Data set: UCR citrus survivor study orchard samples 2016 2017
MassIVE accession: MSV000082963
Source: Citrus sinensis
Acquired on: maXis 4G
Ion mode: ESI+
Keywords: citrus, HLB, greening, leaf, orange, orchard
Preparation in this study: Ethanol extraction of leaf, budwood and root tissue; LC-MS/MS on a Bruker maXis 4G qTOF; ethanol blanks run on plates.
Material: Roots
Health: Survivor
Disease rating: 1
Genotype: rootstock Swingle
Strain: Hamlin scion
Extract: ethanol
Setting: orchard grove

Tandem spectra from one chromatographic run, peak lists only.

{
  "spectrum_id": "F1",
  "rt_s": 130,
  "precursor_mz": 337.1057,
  "peaks": {"337.108": 100.0,"177.011": 10.7,"85.028": 7.8,"191.048": 7.8,"335.096": 6.8,"120.087": 6.4,"81.071": 6.2,"183.026": 6.2,"305.114": 6.2,"172.046": 6.0,"206.088": 5.6,"187.036": 5.4,"321.030": 5.4,"180.054": 5.3,"295.915": 5.3,"128.074": 4.9,"154.078": 4.9,"176.934": 4.9,"250.063": 4.9,"318.041": 4.9,"93.062": 4.7,"245.100": 4.7,"299.047": 4.7,"201.014": 4.5,"205.060": 4.5,"217.048": 4.5,"316.924": 4.5,"133.049": 4.3}
}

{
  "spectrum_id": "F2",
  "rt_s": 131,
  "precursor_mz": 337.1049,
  "peaks": {"337.104": 100.0,"234.996": 18.8,"294.920": 17.4,"318.134": 16.4,"235.068": 12.8,"127.038": 12.2,"224.893": 10.2,"276.914": 9.9,"304.102": 9.9,"307.057": 9.9,"229.087": 9.6,"193.043": 9.1,"310.131": 8.9,"121.025": 8.6,"117.036": 8.3,"192.066": 8.3,"200.069": 8.3,"231.065": 8.3,"287.083": 8.3,"158.999": 8.1,"246.076": 8.1,"159.982": 7.8,"207.067": 7.8,"264.090": 7.8,"169.081": 7.3,"173.015": 7.3,"292.034": 7.3,"225.041": 7.0}
}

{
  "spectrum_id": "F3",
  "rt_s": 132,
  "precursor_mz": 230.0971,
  "peaks": {"230.096": 100.0,"186.108": 68.9,"127.033": 60.6,"214.065": 10.3,"187.038": 5.1,"201.052": 4.8,"143.032": 4.6,"215.058": 4.6,"171.026": 4.5,"188.113": 4.5,"147.003": 4.0,"175.043": 3.6,"125.993": 3.5,"121.069": 3.4,"197.060": 3.4,"128.036": 3.3,"191.178": 3.3,"144.026": 2.9,"167.015": 2.9,"177.030": 2.9,"187.114": 2.9,"159.046": 2.8,"93.070": 2.7,"119.050": 2.7,"165.062": 2.7,"112.993": 2.6,"123.079": 2.6,"173.063": 2.5}
}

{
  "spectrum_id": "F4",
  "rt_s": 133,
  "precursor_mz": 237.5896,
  "peaks": {"203.072": 100.0,"230.095": 50.3,"127.032": 38.0,"186.107": 22.0,"175.041": 18.9,"204.071": 9.5,"187.038": 9.2,"205.080": 7.7,"187.107": 7.2,"187.074": 3.9,"212.964": 3.6,"219.103": 3.6,"231.103": 3.4,"188.043": 3.3,"120.012": 2.9,"201.164": 2.9,"214.096": 2.8,"189.050": 2.6,"110.976": 2.5,"203.130": 2.5,"209.036": 2.5,"231.077": 2.4,"173.020": 2.3,"186.072": 2.3,"195.087": 2.3,"220.034": 2.2,"128.040": 2.2,"199.148": 2.2}
}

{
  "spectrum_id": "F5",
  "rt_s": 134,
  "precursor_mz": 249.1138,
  "peaks": {"249.116": 100.0,"131.088": 20.9,"187.076": 18.6,"228.102": 17.4,"85.031": 17.1,"128.065": 16.5,"153.103": 15.6,"203.073": 13.9,"130.079": 12.7,"159.082": 12.7,"228.045": 12.7,"230.054": 12.7,"184.974": 10.9,"206.086": 10.9,"128.023": 10.0,"220.047": 10.0,"145.035": 9.7,"169.078": 9.7,"134.061": 9.4,"189.981": 9.4,"202.076": 9.4,"225.039": 9.4,"181.065": 9.1,"98.975": 8.9,"138.073": 8.9,"193.004": 8.6,"222.099": 8.6,"144.057": 8.3}
}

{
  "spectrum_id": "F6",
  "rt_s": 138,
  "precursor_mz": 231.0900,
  "peaks": {"231.089": 100.0,"144.010": 19.5,"127.043": 18.3,"222.098": 18.3,"137.030": 16.3,"109.072": 15.0,"188.046": 13.8,"222.010": 13.8,"179.084": 13.4,"212.114": 13.4,"209.095": 11.8,"142.083": 11.4,"194.125": 11.4,"208.952": 11.4,"222.076": 11.4,"133.099": 11.0,"146.997": 10.6,"207.142": 10.6,"163.142": 10.2,"198.969": 9.8,"97.031": 9.4,"138.984": 9.4,"145.046": 9.4,"205.040": 9.4,"189.004": 8.5,"130.079": 8.1,"177.010": 8.1,"211.019": 8.1}
}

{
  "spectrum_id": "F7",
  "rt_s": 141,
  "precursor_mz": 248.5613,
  "peaks": {"151.040": 100.0,"246.058": 36.8,"203.024": 34.0,"237.057": 25.4,"179.024": 17.0,"221.032": 16.3,"177.010": 12.1,"124.992": 10.7,"152.043": 10.5,"185.013": 8.2,"161.012": 7.7,"122.026": 5.5,"228.037": 5.4,"238.099": 5.1,"143.001": 5.0,"246.103": 4.6,"129.074": 4.3,"211.011": 4.2,"237.104": 4.2,"207.146": 3.6,"155.073": 3.3,"173.011": 3.3,"202.018": 3.3,"204.078": 3.3,"167.072": 3.1,"217.053": 3.1,"225.025": 2.9,"228.085": 2.9}
}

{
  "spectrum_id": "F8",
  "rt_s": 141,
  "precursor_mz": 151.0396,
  "peaks": {"151.040": 100.0,"108.020": 5.5,"121.041": 4.6,"131.999": 3.9,"136.024": 3.8,"135.114": 3.2,"89.058": 2.7,"134.058": 2.3}
}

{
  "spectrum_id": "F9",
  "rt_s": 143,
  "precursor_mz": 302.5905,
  "peaks": {"237.027": 100.0,"105.036": 89.1,"224.111": 88.8,"298.077": 69.2,"219.018": 52.2,"98.976": 45.3,"279.038": 41.7,"280.057": 32.3,"284.074": 30.4,"85.027": 27.9,"97.032": 26.1,"295.048": 25.7,"299.083": 25.0,"174.991": 24.6,"207.021": 24.3,"177.009": 23.5,"225.111": 23.5,"220.053": 22.8,"110.978": 21.0,"207.065": 20.3,"241.016": 18.8,"170.035": 17.7,"179.023": 16.3,"158.997": 14.5,"93.073": 13.4,"171.051": 13.4,"140.006": 13.0,"209.048": 13.0}
}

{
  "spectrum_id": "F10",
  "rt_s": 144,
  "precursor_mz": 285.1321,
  "peaks": {"285.134": 100.0,"220.049": 10.9,"229.005": 9.0,"262.962": 9.0,"221.088": 8.5,"261.039": 8.1,"221.013": 7.6,"158.049": 7.4,"161.107": 7.4,"129.094": 7.2,"144.027": 7.2,"253.041": 7.2,"97.093": 6.7,"140.035": 6.7,"149.082": 6.7,"255.122": 6.5,"283.053": 6.2,"186.050": 6.0,"273.080": 6.0,"275.101": 6.0,"137.044": 5.8,"254.096": 5.5,"272.039": 5.5,"153.911": 5.3,"231.076": 5.3,"234.083": 5.3,"121.068": 5.1,"127.074": 5.1}
}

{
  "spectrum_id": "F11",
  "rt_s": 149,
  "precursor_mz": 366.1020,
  "peaks": {"203.071": 100.0,"366.105": 71.3,"245.081": 33.9,"204.078": 26.0,"207.064": 18.9,"313.079": 17.6,"203.024": 16.0,"177.055": 15.0,"333.252": 15.0,"175.042": 13.4,"197.026": 13.0,"165.035": 12.4,"100.854": 11.7,"286.076": 11.4,"328.111": 11.4,"292.233": 11.1,"316.992": 11.1,"349.200": 10.7,"215.108": 10.4,"272.078": 10.1,"215.957": 9.8,"220.097": 9.8,"291.119": 9.8,"306.022": 9.4,"157.963": 9.1,"305.077": 9.1,"260.055": 8.8,"312.115": 8.8}
}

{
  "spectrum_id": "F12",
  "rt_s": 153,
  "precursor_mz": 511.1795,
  "peaks": {"511.178": 100.0,"508.181": 71.7,"425.144": 54.6,"242.118": 50.2,"260.128": 37.0,"509.186": 29.7,"188.071": 25.4,"426.142": 11.8,"243.122": 10.5,"223.098": 8.7,"210.093": 7.0,"508.127": 6.4,"407.131": 6.2,"211.095": 5.4,"158.063": 5.1,"245.079": 4.5,"261.131": 4.3,"464.192": 3.9,"493.136": 3.8,"121.030": 3.6,"189.073": 3.5,"212.075": 3.5,"385.152": 3.3,"184.076": 3.2,"247.096": 3.2,"205.093": 3.0,"207.063": 2.9,"367.125": 2.9}
}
